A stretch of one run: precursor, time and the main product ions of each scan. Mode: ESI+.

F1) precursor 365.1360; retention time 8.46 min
126.0884;230, 133.0872;251, 158.9601;342, 159.9617;225, 203.1889;219, 213.2685;32, 233.1415;278, 259.2684;385
330.1109;91, 331.9954;75, 334.9031;86, 339.8067;144, 347.2826;144, 350.3122;257, 363.2397;203, 365.1356;1000

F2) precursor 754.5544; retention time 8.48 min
115.1134;494, 117.0901;576, 151.9168;374, 173.1548;1000, 174.1624;424, 214.1461;443, 231.1939;652, 233.1737;709
241.2022;494, 243.1790;411, 269.7203;323, 298.7344;342, 309.1870;329, 327.7622;354, 343.2159;443, 439.3633;323
554.4557;367, 743.5510;538, 751.5196;316, 752.0659;639, 752.6102;519, 754.5462;462

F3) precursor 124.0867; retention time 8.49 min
123.0422;147, 123.0929;248, 124.0387;172, 124.0882;1000

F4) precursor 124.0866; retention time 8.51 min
123.1261;575, 123.9281;317, 124.0366;475, 124.0521;317, 124.0876;1000, 124.1119;717

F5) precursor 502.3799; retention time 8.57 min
163.9105;373, 170.0990;449, 173.1543;517, 174.1414;559, 175.1292;517, 184.8901;1000, 216.9246;356, 233.1704;398
247.2414;390, 255.2066;559, 268.9634;483, 286.8533;339, 314.7628;381, 320.8654;373, 339.2427;373, 404.7346;347
456.9280;424, 459.7923;373, 460.1505;415, 483.3784;415, 499.3796;500, 500.3962;432

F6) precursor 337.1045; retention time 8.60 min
121.0984;209, 131.9979;143, 144.9158;31, 156.8941;224, 158.9927;168, 172.1456;31, 188.2407;31, 200.8636;271
202.9001;168, 214.0124;214, 240.2985;51, 256.2589;311, 262.1702;31, 293.1772;219, 307.7381;97, 320.2924;128
335.1980;291, 337.1093;1000

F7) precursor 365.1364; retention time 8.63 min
87.0421;360, 90.9805;1000, 158.9701;438, 162.9093;421, 182.8764;386, 184.8902;562, 185.8915;438, 189.9711;53
195.0655;386, 202.8944;377, 226.9531;526, 227.9603;597, 244.8373;482, 272.9556;316, 312.3269;324, 317.7571;53
320.8689;474, 333.7219;184, 348.3171;447, 351.2356;351, 353.2130;404, 365.1350;623

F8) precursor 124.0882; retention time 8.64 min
124.0866;1000

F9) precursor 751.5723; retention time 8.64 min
117.0895;660, 140.0633;627, 157.1258;627, 173.1497;564, 203.1635;670, 208.8902;596, 232.2016;596, 233.1720;670
234.1788;627, 283.2721;734, 291.2097;617, 327.7640;745, 450.7451;617, 498.9388;596, 508.7421;606, 553.1039;575
582.3885;553, 603.6151;776, 703.0956;553, 704.6673;575, 749.6373;627, 751.5696;1000

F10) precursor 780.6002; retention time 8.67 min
115.1124;710, 173.1559;1000, 175.1318;631, 184.8887;763, 191.1759;697, 225.2150;737, 226.9508;697, 228.1452;855
233.1750;842, 284.2667;947, 298.7413;842, 330.7723;631, 356.7862;881, 369.0789;671, 377.1579;750, 400.2121;776
443.3475;974, 588.6177;645, 648.3717;658, 675.6115;723, 772.0746;710, 778.6729;710

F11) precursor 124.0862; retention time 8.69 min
120.8863;126, 124.0865;1000

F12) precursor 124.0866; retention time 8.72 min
123.0665;279, 123.0930;275, 124.0365;167, 124.0868;1000, 124.1096;175

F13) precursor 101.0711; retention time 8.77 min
100.4711;248, 101.0724;1000

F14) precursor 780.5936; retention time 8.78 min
88.0000;588, 115.1211;443, 117.0878;908, 158.9577;527, 173.1510;664, 174.8847;443, 235.1616;527, 244.1611;466
269.7238;519, 283.2571;511, 284.3070;420, 327.7497;428, 330.2449;412, 386.3087;435, 467.8585;412, 542.8803;412
555.0085;428, 656.5116;412, 683.3848;420, 773.0807;558, 778.5725;420, 780.5898;1000

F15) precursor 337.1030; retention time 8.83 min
107.9647;132, 151.0997;146, 190.8986;149, 207.1185;203, 222.9121;192, 231.0189;149, 236.8781;210, 253.1373;114
256.2654;185, 268.9507;139, 293.1536;174, 319.2901;182, 321.3109;100, 337.1072;1000

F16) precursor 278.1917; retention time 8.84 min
105.0678;408, 129.0862;392, 149.0253;344, 179.0818;336, 183.9157;304, 203.8784;304, 205.1036;376, 207.1042;384
215.1220;136, 217.0859;416, 233.1391;368, 234.1263;336, 261.2411;368, 278.1945;1000

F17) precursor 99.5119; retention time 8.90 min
99.5090;1000

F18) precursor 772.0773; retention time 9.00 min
99.0804;444, 101.1018;690, 115.1098;796, 117.0931;627, 161.1154;444, 173.1550;1000, 175.0372;387, 175.1364;472
176.1304;458, 214.1551;465, 226.9548;472, 231.1964;444, 243.1742;578, 255.1559;401, 272.1961;817, 290.7250;387
313.2764;690, 336.7760;458, 445.2838;423, 726.6519;416, 769.5254;507, 769.6191;423

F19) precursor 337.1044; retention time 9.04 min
90.9767;348, 114.1333;394, 125.0325;303, 132.9978;394, 151.0962;447, 190.8928;371, 196.8604;508, 200.9509;295
228.8723;311, 269.8704;409, 272.8734;212, 303.3112;379, 321.1894;265, 321.3176;212, 337.1016;1000

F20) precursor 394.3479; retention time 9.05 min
75.0283;213, 80.9505;360, 149.0247;183, 150.0262;259, 158.9651;701, 160.0346;284, 172.1142;345, 202.8972;228
210.0150;259, 226.9530;284, 235.1431;345, 265.2498;234, 279.8396;234, 324.2642;279, 332.9668;315, 346.7864;183
347.3085;315, 349.7914;208, 368.1970;279, 377.3084;188, 392.4197;234, 394.3428;1000

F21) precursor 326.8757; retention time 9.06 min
90.9761;1000, 90.9939;416, 158.9632;517, 158.9903;393, 215.8895;393, 226.0454;494, 229.0994;595, 234.9757;584
243.1390;652, 243.8804;438, 258.0027;528, 263.8889;360, 267.9052;360, 279.9098;371, 286.1739;315, 299.8903;326
300.9067;438, 308.8553;472, 309.2117;135, 325.1422;539, 325.2462;247

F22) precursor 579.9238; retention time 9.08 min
90.9787;487, 101.0979;301, 115.1116;1000, 117.0897;517, 133.0897;309, 134.9954;280, 173.1529;377, 174.1546;271
175.1352;242, 179.1084;280, 214.1578;343, 219.1763;322, 233.1763;267, 243.1829;415, 243.2042;267, 252.8685;271
330.2451;284, 425.3065;275, 519.4429;267, 569.9495;275, 571.4026;462, 579.9277;246

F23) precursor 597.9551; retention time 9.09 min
99.1228;551, 102.0937;409, 115.0720;457, 115.1128;449, 116.9455;480, 117.0942;842, 131.1065;441, 158.9643;496
159.1433;417, 173.1532;472, 175.1320;1000, 188.9207;536, 191.1651;527, 203.1609;583, 212.1815;449, 233.1776;897
269.9623;512, 327.7584;614, 342.7599;504, 362.9183;488, 385.8051;567, 538.4432;449

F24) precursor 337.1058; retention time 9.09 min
80.9471;243, 127.0772;237, 151.0952;330, 167.9154;301, 191.1734;370, 200.8582;312, 209.1145;283, 218.8674;133
225.1049;318, 251.0226;237, 253.1025;104, 267.8889;156, 268.1070;260, 268.9637;225, 319.1659;260, 319.2902;266
321.3233;376, 337.1063;1000

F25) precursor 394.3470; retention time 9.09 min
107.9688;309, 134.0984;278, 146.8898;333, 158.9648;315, 166.1376;290, 172.1145;426, 180.9141;265, 182.8981;315
190.0262;302, 206.9126;247, 224.9707;426, 226.9503;414, 254.1187;271, 262.8694;346, 287.9827;512, 311.0568;247
311.7338;383, 323.2678;358, 350.7928;340, 372.2022;296, 392.3652;383, 394.3460;1000

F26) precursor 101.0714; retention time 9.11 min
101.0724;1000

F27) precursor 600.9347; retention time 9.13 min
101.0925;236, 115.1120;825, 117.0916;594, 128.9552;165, 173.1537;1000, 175.1345;318, 176.1383;165, 191.1665;301
203.1647;271, 214.1528;165, 231.1935;414, 231.2371;175, 232.2009;338, 233.1757;185, 261.2080;195, 269.7242;173
272.2075;306, 292.2216;211, 301.2177;195, 371.2398;238, 407.3025;188, 598.4578;198

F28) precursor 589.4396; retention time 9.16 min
115.1103;1000, 116.1150;361, 117.0887;517, 135.0022;415, 173.1519;449, 175.1319;538, 176.1383;347, 177.1396;361
203.1579;422, 213.1699;456, 226.9603;442, 231.1940;361, 233.1783;381, 250.9059;374, 254.8701;374, 302.9065;367
353.8052;428, 388.8564;395, 424.8103;381, 559.0670;347, 586.9359;354, 589.4381;558

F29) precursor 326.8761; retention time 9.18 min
90.9754;754, 127.0748;246, 158.9301;251, 158.9633;1000, 158.9877;282, 182.0923;267, 190.9039;190, 233.1751;251
241.9407;179, 246.2391;277, 246.9196;226, 256.8671;236, 261.8903;164, 262.0415;169, 263.8919;267, 264.8584;200
277.2056;277, 282.2793;277, 302.8268;251, 310.1736;267, 311.2073;169, 325.2460;118

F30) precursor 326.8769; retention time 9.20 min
90.9766;1000, 132.9887;159, 149.1340;220, 158.9631;345, 159.8034;45, 162.9118;220, 190.9039;197, 211.1690;121
233.8981;163, 254.1280;212, 263.1658;163, 271.0049;121, 282.2759;159, 309.1486;129, 309.2185;57, 325.3105;155

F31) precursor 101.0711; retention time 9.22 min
79.6555;203, 101.0720;1000

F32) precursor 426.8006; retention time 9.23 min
90.9773;950, 101.0578;450, 111.0454;725, 179.9446;675, 184.8875;675, 185.8212;175, 242.9003;587, 244.8436;400
258.8878;562, 259.1246;688, 291.1454;425, 291.6883;312, 303.9939;425, 333.2247;550, 371.3013;1000, 397.2431;438
402.8334;475, 407.3426;400, 408.3623;650, 412.4217;337, 424.3475;488, 425.2924;587

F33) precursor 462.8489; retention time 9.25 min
90.9774;719, 96.9204;461, 159.9644;359, 175.0110;406, 183.2128;375, 184.8930;344, 190.9041;352, 195.1213;477
226.9513;1000, 243.9394;523, 268.9637;352, 270.9725;359, 271.2376;352, 280.1061;539, 282.8777;328, 378.2285;297
401.7929;344, 419.3257;305, 420.7924;312, 436.7550;477, 447.3123;297, 461.2945;414

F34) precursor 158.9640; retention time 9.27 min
90.9767;1000, 91.1247;297, 158.9602;140

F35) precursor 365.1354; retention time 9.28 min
85.1057;294, 90.9749;244, 91.9826;256, 93.0668;244, 158.9680;339, 161.8177;89, 184.8875;694, 188.0472;83
206.9583;311, 226.9474;272, 227.9622;206, 228.9447;133, 263.0015;194, 282.8174;161, 293.1569;250, 307.8987;156
344.1670;239, 347.3200;272, 349.3160;261, 363.1037;183, 363.2817;350, 365.1348;1000

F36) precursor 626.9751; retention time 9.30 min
89.0586;298, 99.1227;283, 115.1097;639, 117.0900;532, 173.1535;1000, 174.1626;254, 175.1301;419, 176.1382;337
185.1335;337, 214.1491;307, 218.9143;268, 226.9533;307, 269.7138;395, 272.1942;322, 289.0460;278, 298.7413;263
355.8819;259, 371.2590;439, 384.3028;278, 405.3241;259, 514.7095;293, 624.4861;288

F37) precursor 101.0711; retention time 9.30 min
100.1128;289, 101.0725;1000

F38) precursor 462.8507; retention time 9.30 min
90.9788;456, 97.0965;272, 132.9864;408, 141.1665;352, 156.0387;448, 158.9645;504, 159.9693;312, 164.9966;416
190.8984;320, 206.9438;368, 226.9486;1000, 239.2519;504, 242.8785;408, 250.8681;464, 253.8682;504, 331.0508;368
356.8125;296, 389.3386;392, 393.7837;512, 442.2892;432, 443.1844;328, 447.4002;280

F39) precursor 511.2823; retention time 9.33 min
97.1044;593, 107.9604;593, 142.9412;861, 144.9397;528, 161.1380;444, 162.9651;556, 174.9451;667, 177.1078;472
184.8981;621, 205.1176;528, 206.8780;537, 216.9221;1000, 236.2327;481, 287.8676;519, 326.2576;435, 327.1955;463
344.7534;509, 365.2202;565, 471.1102;481, 490.4671;435, 490.8105;435, 508.8181;546

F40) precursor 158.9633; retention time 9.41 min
90.9772;1000, 139.9880;104

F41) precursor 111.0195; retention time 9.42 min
97.0092;269, 98.0194;791, 100.0153;776, 101.0058;1000, 106.0153;985, 107.0082;866, 111.0160;940

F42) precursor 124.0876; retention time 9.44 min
123.0899;101, 123.1061;126, 123.9678;117, 124.0376;138, 124.0864;1000, 124.1294;44

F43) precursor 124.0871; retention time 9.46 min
123.0897;126, 123.8550;122, 124.0357;231, 124.0880;1000

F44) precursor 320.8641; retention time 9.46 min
90.9748;496, 134.0269;53, 184.8873;628, 185.8862;327, 186.0244;248, 250.1570;407, 252.8749;1000, 255.0891;150
291.1418;159

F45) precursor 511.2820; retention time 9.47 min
80.9524;470, 124.0830;284, 133.0896;492, 142.9374;1000, 183.2099;552, 184.8901;410, 186.9365;396, 190.8929;463
208.9074;306, 268.8559;485, 275.1012;328, 306.9027;396, 341.9282;403, 347.0087;328, 354.8101;299, 383.3292;485
420.7794;478, 442.8078;328, 465.3763;500, 470.3857;478, 493.7791;336, 508.3206;284

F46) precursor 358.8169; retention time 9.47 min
105.0351;560, 120.9869;258, 158.9601;296, 163.0762;1000, 163.1149;314, 185.8834;283, 190.9014;598, 242.8444;346
295.2264;201, 312.8365;170, 338.7742;220, 340.2577;38, 357.2343;277

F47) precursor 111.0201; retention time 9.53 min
108.5196;1000

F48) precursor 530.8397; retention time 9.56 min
80.9488;388, 90.9777;439, 106.1217;302, 158.9676;331, 173.0727;309, 191.9077;317, 216.9216;353, 226.9097;360
226.9469;1000, 227.9590;309, 254.9557;259, 284.8132;367, 294.9395;345, 346.7827;345, 384.7276;403, 394.8098;302
404.2587;338, 445.3043;360, 445.4889;288, 449.3237;259, 459.7666;252, 511.3054;281

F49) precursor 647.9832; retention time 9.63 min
75.0456;593, 117.0943;935, 127.1464;565, 135.1108;509, 144.9303;426, 173.1511;1000, 208.0636;426, 214.1551;667
216.9218;528, 234.1445;509, 242.8569;500, 269.7205;444, 283.2656;546, 284.8101;435, 303.1626;491, 320.8589;472
366.1481;444, 510.8519;454, 611.4159;546, 644.4349;435, 644.5510;444, 645.4294;463

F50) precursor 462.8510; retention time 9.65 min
120.9868;368, 141.1593;331, 158.9976;313, 181.0876;331, 182.8951;356, 184.8846;313, 186.8875;301, 190.9230;264
226.9537;1000, 228.9535;282, 237.1164;307, 242.8381;307, 247.0475;221, 262.8819;270, 266.8711;276, 269.1361;380
271.2404;417, 326.8862;344, 330.1073;233, 336.9579;221, 350.8741;337, 387.1136;307

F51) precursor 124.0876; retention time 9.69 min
123.0927;90, 123.9612;124, 124.0375;98, 124.0879;1000

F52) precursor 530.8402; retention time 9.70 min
82.9444;488, 90.9767;416, 133.0872;344, 158.9598;920, 177.1342;480, 210.9118;576, 212.8622;424, 226.9546;1000
228.1480;424, 231.0306;456, 238.9075;496, 257.7948;528, 280.9314;408, 283.1715;392, 294.9360;472, 321.9022;392
344.7643;400, 403.2600;512, 414.7863;344, 422.0609;456, 484.8391;368, 528.4972;432

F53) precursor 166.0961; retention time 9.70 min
84.0434;593, 121.9728;292, 124.0885;947, 125.0814;451, 133.1468;53, 166.0949;1000

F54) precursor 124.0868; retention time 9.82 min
107.0722;83, 124.0888;1000

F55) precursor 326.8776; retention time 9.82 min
85.1039;376, 90.9767;962, 91.9789;344, 157.8769;127, 158.9177;121, 158.9629;1000, 162.9095;325, 184.8876;191
190.9029;287, 198.9638;210, 199.0367;89, 203.7677;446, 208.9105;255, 231.1368;287, 243.9426;338, 246.1396;210
253.9001;210, 258.0699;274, 280.9119;446, 282.8376;191, 284.9076;293, 325.3180;268

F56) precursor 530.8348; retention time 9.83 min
90.9768;360, 158.9703;798, 180.8686;315, 190.9041;264, 200.8582;202, 226.9514;1000, 242.8447;214, 243.9395;270
268.9572;253, 346.7832;270, 347.8094;292, 362.9290;275, 394.8026;202, 404.9191;225, 443.8380;309, 447.0434;320
463.8043;202, 470.3475;292, 508.9444;191, 528.3017;292, 528.3657;214, 528.3976;247

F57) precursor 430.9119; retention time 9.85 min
90.9739;247, 140.0751;173, 158.9677;188, 182.8954;145, 184.8915;231, 188.9261;224, 190.8930;141, 191.1733;247
218.9173;212, 226.9514;1000, 227.9532;188, 262.8339;204, 294.9568;263, 295.0885;239, 296.8684;231, 296.9438;145
319.8729;165, 348.7850;153, 362.7629;180, 362.9257;337, 363.9224;188, 429.3074;153

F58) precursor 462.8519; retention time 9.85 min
90.9781;1000, 120.9858;247, 133.9902;274, 141.1690;263, 158.9601;316, 184.8848;226, 201.9951;221, 226.9510;658
256.9692;258, 265.1918;216, 267.0046;321, 269.3224;268, 294.9353;469, 306.8776;200, 328.8340;342, 346.7905;263
349.8142;200, 350.8113;311, 350.8672;300, 445.3803;295, 447.4124;268, 461.2858;279

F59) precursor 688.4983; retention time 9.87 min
76.0755;178, 100.0850;180, 115.1121;896, 116.1165;216, 117.0914;567, 173.1537;1000, 175.1335;408, 185.1354;223
214.1552;327, 216.9189;207, 231.1940;521, 233.1793;333, 243.1769;521, 272.1965;435, 287.9016;205, 290.2269;259
291.2115;234, 311.2986;200, 347.2821;176, 349.2640;171, 357.2860;160, 367.2787;158

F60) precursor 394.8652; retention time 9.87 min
90.9779;673, 120.9870;333, 158.9653;636, 160.9666;170, 172.1144;358, 190.9095;218, 226.9532;1000, 227.0956;139
254.1883;249, 260.9455;230, 275.1145;327, 278.8232;333, 302.2875;206, 321.8099;273, 322.2523;170, 346.7867;182
376.8417;212

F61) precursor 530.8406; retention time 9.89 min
89.0605;307, 90.9768;274, 102.0635;245, 117.0508;283, 158.9605;236, 184.8890;283, 192.8976;203, 200.9571;245
226.9502;1000, 227.9632;288, 228.9596;226, 242.8444;283, 283.2754;264, 284.8166;198, 302.8614;203, 303.1417;241
306.9017;292, 324.9412;255, 352.8133;208, 363.9297;236, 393.9730;217, 400.8447;222

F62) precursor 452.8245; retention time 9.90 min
80.9488;348, 120.9847;443, 158.9597;348, 166.0861;478, 200.9476;400, 200.9592;330, 200.9654;374, 202.8604;565
216.9187;557, 226.9457;904, 255.0478;513, 257.9642;443, 261.1059;409, 270.8871;435, 282.8139;391, 302.8371;383
317.8989;330, 317.9308;574, 383.2941;461, 407.7678;1000, 432.3371;417, 433.3628;339

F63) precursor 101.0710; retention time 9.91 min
94.6170;18, 101.0712;1000

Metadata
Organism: Homo sapiens
Mass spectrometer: maXis
Time: week 8
Method: C18 positive ESI, maXis Q-TOF
Material: skin swab, Armpit
Treatment: personal products resumed
Clinical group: healthy
Data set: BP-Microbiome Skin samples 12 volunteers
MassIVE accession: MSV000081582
